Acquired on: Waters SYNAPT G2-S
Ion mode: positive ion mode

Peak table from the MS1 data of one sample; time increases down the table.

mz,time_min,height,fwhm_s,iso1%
217.017,1.38,1.0e3,16,-
143.002,1.38,7.9e2,13,-
176.069,1.38,6.2e2,23,-
240.979,1.38,5.3e2,16,-
139.988,1.38,2.3e2,16,-
186.057,1.46,1.8e3,15,-
140.082,1.46,1.2e3,12,-
190.046,1.46,1.2e3,28,-
365.042,1.46,8.7e2,15,-
261.082,1.46,7.1e2,15,-
122.059,1.46,6.2e2,28,-
190.934,1.46,4.6e2,20,-
261.181,1.46,3.5e2,20,-
279.094,1.51,1.8e3,106,-
167.033,1.51,1.3e3,28,-
190.145,1.51,9.1e2,25,-
182.996,1.51,5.7e2,20,-
143.034,1.57,1.9e3,20,-
341.048,1.57,1.5e3,12,-
215.103,1.57,1.2e3,20,-
137.988,1.57,1.1e3,41,-
303.986,1.57,8.7e2,16,-
195.912,1.57,8.4e2,36,-
429.097,1.57,8.3e2,15,-
413.267,1.57,5.4e2,24,-
151.924,1.57,5.2e2,28,-
125.986,1.57,4.2e2,33,-
232.985,1.57,3.8e2,23,-
226.070,1.65,2.0e3,28,-
406.096,1.65,7.6e2,23,-
265.085,1.71,1.9e3,25,-
182.056,1.71,9.8e2,28,-
199.058,1.79,2.0e3,12,-
200.128,1.79,1.9e3,20,-
182.117,1.79,1.7e3,29,-
244.062,1.79,1.4e3,20,-
205.088,1.85,2.0e3,29,-
124.077,1.85,1.8e3,29,-
100.076,1.85,1.7e3,24,-
125.072,1.85,1.7e3,20,-
183.065,1.85,1.5e3,42,-
126.056,1.85,1.2e3,17,-
293.113,1.85,1.0e3,20,-
237.123,1.93,2.0e3,32,-
125.060,1.93,1.9e3,24,-
169.050,1.93,1.5e3,29,-
222.112,1.93,1.4e3,20,-
241.069,1.93,1.2e3,17,-
211.144,1.93,8.6e2,20,-
111.045,1.99,1.9e3,24,-
299.162,1.99,1.1e3,20,-
215.089,2.05,1.8e3,25,-
130.087,2.05,1.6e3,32,-
123.081,2.05,1.3e3,36,-
151.112,2.05,1.2e3,74,-
329.156,2.05,1.2e3,20,-
210.076,2.05,9.6e2,53,-
131.086,2.13,1.7e3,77,-
211.095,2.13,1.4e3,54,-
443.188,2.13,1.4e3,54,-
271.097,2.13,1.2e3,25,-
173.097,2.13,1.1e3,41,-
227.139,2.13,1.1e3,25,-
233.118,2.19,2.0e3,12,-
205.085,2.19,2.0e3,41,-
313.125,2.19,1.9e3,24,-
189.091,2.19,1.7e3,61,-
343.136,2.19,1.5e3,32,-
415.157,2.19,9.0e2,24,-
255.120,2.19,7.9e2,52,-
167.107,2.27,1.6e3,66,-
353.157,2.33,2.0e3,24,-
313.162,2.33,1.9e3,41,-
141.019,2.33,1.8e3,57,-
209.080,2.41,1.8e3,49,-
357.115,2.41,1.7e3,45,-
219.101,2.41,1.3e3,34,-
161.133,2.41,1.2e3,62,-
239.126,2.41,8.6e2,24,-
147.117,2.47,1.5e3,45,-
351.141,2.47,1.3e3,29,-
121.102,2.53,1.8e3,57,-
163.112,2.53,1.8e3,41,-
325.162,2.53,9.4e2,40,-
109.102,2.61,1.4e3,25,-
231.102,2.61,1.4e3,25,-
194.120,2.61,1.3e3,37,-
277.107,2.61,1.1e3,40,-
277.143,2.61,9.4e2,29,-
205.122,2.67,1.9e3,50,-
175.112,2.67,1.8e3,22,-
223.133,2.67,1.5e3,45,-
217.123,2.67,8.8e2,45,-
157.101,2.67,8.0e2,53,-
199.149,2.67,7.8e2,45,-
161.060,2.75,1.7e3,62,-
151.076,2.75,1.7e3,20,-
128.063,2.75,1.3e3,50,-
126.092,2.75,8.3e2,40,-
300.180,2.81,1.9e3,17,-
193.086,2.81,1.6e3,32,-
251.127,2.89,2.0e3,57,-
343.137,2.89,1.3e3,25,-
237.110,2.89,1.0e3,40,-
323.147,2.89,8.3e2,50,-
215.142,2.89,6.5e2,20,-
171.117,2.89,5.4e2,60,-
227.126,2.94,1.9e3,20,-
295.188,2.94,1.9e3,15,-
413.265,2.94,1.9e3,92,-
295.152,2.94,1.7e3,54,-
251.163,2.94,1.5e3,20,-
147.044,2.94,1.3e3,24,-
237.185,2.94,1.1e3,24,-
136.932,2.94,8.7e2,147,-
451.157,2.94,8.3e2,37,-
219.174,2.94,7.9e2,52,-
303.163,2.94,5.5e2,53,-
163.040,3.00,1.9e3,24,-
191.143,3.00,1.5e3,62,-
125.097,3.00,1.3e3,42,-
136.048,3.00,1.1e3,15,-
203.180,3.00,1.1e3,24,-
307.151,3.00,8.1e2,15,-
169.122,3.00,7.9e2,20,-
405.115,3.00,7.8e2,40,-
301.074,3.00,7.3e2,20,-
187.148,3.00,7.2e2,20,-
264.122,3.00,6.8e2,37,-
309.168,3.00,6.2e2,32,-
139.113,3.00,3.6e2,33,-
421.148,3.08,2.0e3,28,-
469.169,3.08,1.9e3,33,-
243.121,3.08,7.7e2,33,-
411.163,3.08,6.2e2,32,-
297.167,3.14,6.5e2,32,-
252.124,3.14,5.0e2,32,-
249.148,3.22,1.9e3,16,-
231.138,3.22,1.3e3,28,-
253.105,3.28,1.4e3,16,-
289.106,3.28,9.7e2,37,-
159.080,3.28,6.7e2,20,-
275.162,3.28,5.0e2,32,-
229.141,3.36,1.9e3,28,-
473.198,3.36,1.5e3,32,-
259.096,3.36,1.1e3,28,-
179.065,3.36,9.4e2,20,-
291.120,3.36,8.8e2,40,-
207.111,3.36,6.1e2,32,-
261.131,3.36,4.0e2,56,-
175.148,3.42,1.8e3,25,-
469.177,3.42,1.1e3,28,-
250.112,3.42,8.8e2,33,-
397.147,3.42,2.8e2,23,-
177.164,3.47,1.9e3,12,-
271.166,3.47,1.8e3,20,-
371.167,3.47,1.2e3,20,-
448.251,3.47,8.0e2,28,-
348.161,3.47,5.3e2,23,-
368.140,3.55,5.4e2,40,-
285.076,3.55,3.5e2,28,-
349.089,3.61,1.2e3,35,-
401.112,3.61,1.2e3,45,-
267.157,3.61,1.1e3,36,-
305.136,3.61,6.1e2,51,-
395.204,3.61,5.3e2,33,-
165.055,3.69,1.9e3,28,-
471.220,3.69,1.9e3,21,-
203.106,3.69,1.7e3,16,-
221.117,3.69,1.4e3,12,-
168.102,3.69,1.2e3,16,-
401.142,3.69,9.6e2,16,-
153.055,3.69,8.9e2,41,-
505.128,3.69,8.0e2,20,-
221.154,3.69,6.9e2,41,-
303.074,3.69,4.3e2,32,-
358.222,3.75,1.9e3,36,-
121.102,3.75,1.1e3,32,-
237.185,3.75,8.7e2,25,-
183.101,3.75,8.5e2,33,-
453.213,3.75,6.3e2,40,-
507.240,3.75,4.7e2,16,-
263.089,3.83,2.0e3,23,-
215.107,3.83,2.0e3,28,-
189.091,3.83,2.0e3,36,-
193.122,3.83,1.9e3,20,-
423.127,3.83,1.7e3,20,-
497.125,3.83,1.5e3,25,-
343.135,3.83,9.4e2,44,-
287.129,3.83,5.0e2,16,-
275.124,3.83,3.5e2,56,-
277.142,3.88,7.1e2,81,-
110.009,3.88,3.7e2,64,-
269.135,3.94,1.8e3,23,-
278.175,3.94,1.8e3,16,-
191.143,3.94,1.7e3,15,-
354.226,3.94,1.3e3,12,-
281.101,3.94,5.7e2,33,-
211.133,3.94,4.4e2,28,-
469.204,4.02,1.8e3,13,-
399.162,4.02,9.6e2,36,-
289.105,4.02,9.5e2,20,-
156.042,4.02,4.6e2,137,-
214.917,4.02,4.3e2,56,-
250.901,4.02,3.0e2,16,-
179.918,4.02,2.8e2,32,-
431.132,4.08,1.5e3,32,-
257.135,4.08,1.1e3,16,-
301.076,4.08,8.2e2,64,-
147.080,4.08,6.5e2,28,-
411.163,4.08,5.5e2,28,-
297.166,4.08,4.4e2,36,-
138.963,4.08,4.3e2,20,-
273.109,4.08,4.2e2,23,-
321.167,4.08,3.7e2,33,-
317.138,4.08,3.4e2,40,-
145.930,4.08,2.3e2,28,-
548.270,4.16,1.9e3,21,-
133.065,4.16,1.1e3,28,-
474.242,4.16,9.2e2,20,-
318.228,4.16,6.2e2,16,-
221.079,4.16,5.4e2,28,-
215.127,4.21,1.2e3,33,-
455.190,4.21,6.8e2,61,-
306.135,4.21,5.4e2,25,-
471.223,4.21,2.7e2,23,-
149.097,4.29,1.5e3,20,-
413.141,4.29,1.3e3,40,-
245.153,4.29,9.6e2,28,-
309.181,4.29,9.4e2,20,-
237.110,4.29,6.9e2,33,-
229.155,4.29,5.2e2,33,-
410.149,4.29,3.6e2,36,-
211.112,4.35,1.9e3,33,-
263.067,4.35,1.9e3,41,-
119.086,4.35,1.9e3,16,-
205.086,4.35,1.7e3,28,-
213.128,4.35,1.7e3,32,-
109.102,4.35,1.6e3,16,-
235.097,4.35,1.5e3,20,-
189.127,4.35,1.2e3,45,-
157.101,4.35,1.2e3,33,-
175.149,4.35,1.2e3,12,-
128.062,4.35,1.1e3,16,-
263.128,4.35,1.1e3,25,-
173.097,4.35,1.1e3,28,-
141.071,4.35,1.0e3,28,-
203.143,4.35,9.4e2,25,-
179.107,4.35,8.4e2,32,-
171.118,4.35,7.6e2,28,-
185.133,4.35,6.3e2,45,-
149.024,4.35,5.1e2,40,-
325.161,4.35,5.0e2,33,-
177.128,4.41,1.8e3,15,-
349.095,4.41,3.5e2,48,-
137.061,4.49,1.7e3,16,-
407.131,4.49,1.5e3,25,-
327.168,4.49,1.2e3,45,-
227.127,4.55,1.7e3,23,-
221.117,4.55,7.8e2,41,-
214.918,4.55,5.0e2,76,-
163.112,4.63,1.8e3,16,-
199.021,4.63,1.4e3,16,-
235.132,4.63,1.3e3,25,-
123.081,4.63,1.3e3,20,-
414.269,4.63,6.2e2,52,-
196.976,4.63,4.8e2,36,-
123.117,4.63,4.0e2,48,-
488.249,4.63,3.8e2,20,-
279.157,4.63,3.8e2,36,-
225.111,4.63,3.2e2,36,-
254.145,4.63,3.0e2,28,-
185.116,4.63,2.7e2,44,-
211.133,4.68,1.5e3,16,-
117.935,4.68,9.9e2,137,-
114.972,4.68,6.4e2,180,-
250.900,4.68,5.1e2,76,-
179.917,4.68,3.7e2,20,-
196.912,4.68,3.5e2,72,-
219.930,4.68,2.4e2,28,-
111.970,4.68,2.1e2,56,-
307.859,4.68,2.0e2,48,-
151.923,4.76,9.2e2,88,-
131.951,4.76,6.0e2,165,-
193.917,4.76,2.9e2,52,-
433.147,4.76,2.8e2,16,-
191.941,4.82,7.2e2,84,-
237.934,4.82,5.3e2,64,-
223.907,4.82,5.0e2,120,-
116.976,4.82,4.7e2,185,-
130.008,4.82,3.0e2,56,-
213.108,4.82,2.3e2,33,-
165.091,4.88,1.6e3,23,-
413.141,4.88,1.5e3,20,-
457.204,4.88,1.4e3,28,-
120.081,4.88,5.8e2,15,-
101.940,4.88,4.1e2,92,-
124.957,4.88,3.7e2,101,-
278.102,4.88,3.6e2,25,-
130.066,4.88,2.4e2,48,-
171.100,4.88,2.3e2,64,-
190.933,4.96,1.9e3,88,-
289.104,4.96,1.4e3,33,-
247.133,4.96,1.4e3,23,-
125.987,4.96,1.2e3,177,-
149.096,4.96,1.1e3,20,-
263.128,4.96,1.0e3,28,-
130.967,4.96,8.5e2,136,-
112.956,4.96,8.4e2,168,-
218.928,4.96,8.3e2,132,-
138.092,4.96,6.0e2,40,-
301.075,4.96,5.0e2,36,-
471.184,4.96,4.0e2,28,-
220.112,4.96,3.6e2,64,-
309.936,4.96,3.3e2,61,-
135.992,4.96,2.8e2,61,-
174.128,4.96,2.2e2,49,-
385.146,5.01,1.8e3,16,-
223.096,5.01,1.6e3,20,-
141.959,5.01,1.1e3,149,-
236.939,5.01,9.1e2,124,-
158.962,5.01,8.0e2,76,-
245.894,5.01,7.9e2,44,-
137.060,5.01,7.7e2,13,-
208.944,5.01,7.7e2,88,-
108.081,5.01,7.1e2,28,-
167.918,5.01,6.9e2,168,-
142.967,5.01,6.9e2,172,-
245.164,5.01,6.0e2,40,-
191.938,5.01,5.2e2,31,-
196.097,5.01,5.1e2,36,-
346.181,5.01,5.0e2,36,-
411.237,5.01,4.5e2,16,-
126.091,5.01,4.1e2,51,-
184.885,5.01,3.3e2,48,-
219.175,5.01,2.6e2,25,-
192.949,5.09,4.9e2,119,-
471.220,5.09,4.8e2,35,-
283.114,5.09,4.0e2,23,-
453.171,5.09,3.2e2,28,-
282.225,5.09,2.6e2,33,-
383.131,5.15,1.8e3,23,-
207.101,5.15,1.2e3,20,-
268.911,5.15,1.1e3,81,-
144.992,5.15,1.0e3,177,-
209.939,5.15,8.8e2,64,-
181.933,5.15,4.7e2,64,-
173.984,5.15,4.5e2,72,-
209.927,5.15,4.3e2,72,-
201.887,5.15,2.9e2,15,-
145.930,5.15,2.6e2,61,-
235.169,5.23,1.3e3,23,-
126.972,5.23,1.1e3,137,-
217.158,5.23,9.1e2,16,-
181.072,5.23,5.6e2,65,-
232.985,5.23,3.7e2,20,-
117.960,5.23,3.4e2,64,-
286.920,5.23,2.7e2,36,-
344.150,5.29,1.9e3,15,-
168.102,5.29,1.4e3,36,-
239.059,5.29,1.0e3,44,-
245.077,5.29,6.8e2,48,-
221.114,5.29,3.3e2,20,-
179.917,5.29,2.9e2,31,-
194.928,5.29,2.7e2,20,-
223.095,5.34,1.3e3,64,-
159.957,5.34,1.2e3,109,-
331.208,5.34,7.6e2,40,-
116.951,5.34,4.3e2,104,-
195.089,5.34,2.6e2,23,-
115.055,5.42,1.4e3,12,-
316.211,5.42,3.9e2,20,-
107.050,5.48,1.3e3,36,-
137.096,5.48,1.0e3,33,-
159.080,5.48,9.6e2,45,-
103.956,5.48,4.2e2,25,-
321.167,5.48,3.5e2,36,-
473.200,5.56,1.2e3,40,-
410.150,5.56,5.0e2,31,-
192.950,5.56,2.1e2,28,-
327.168,5.69,2.0e3,57,-
227.127,5.69,1.5e3,12,-
425.140,5.75,1.3e3,33,-
486.231,5.75,8.8e2,15,-
215.143,5.75,4.4e2,43,-
165.055,5.81,1.6e3,37,-
239.090,5.81,1.3e3,24,-
393.153,5.81,4.9e2,36,-
365.194,5.89,1.9e3,29,-
453.162,5.89,8.2e2,41,-
231.099,5.89,5.2e2,73,-
215.125,5.89,4.8e2,32,-
245.117,5.95,1.8e3,17,-
177.127,5.95,1.6e3,62,-
219.138,5.95,1.5e3,74,-
179.069,5.95,1.3e3,28,-
126.092,5.95,6.4e2,25,-
167.107,6.03,1.9e3,41,-
467.186,6.03,1.5e3,37,-
239.163,6.03,1.5e3,74,-
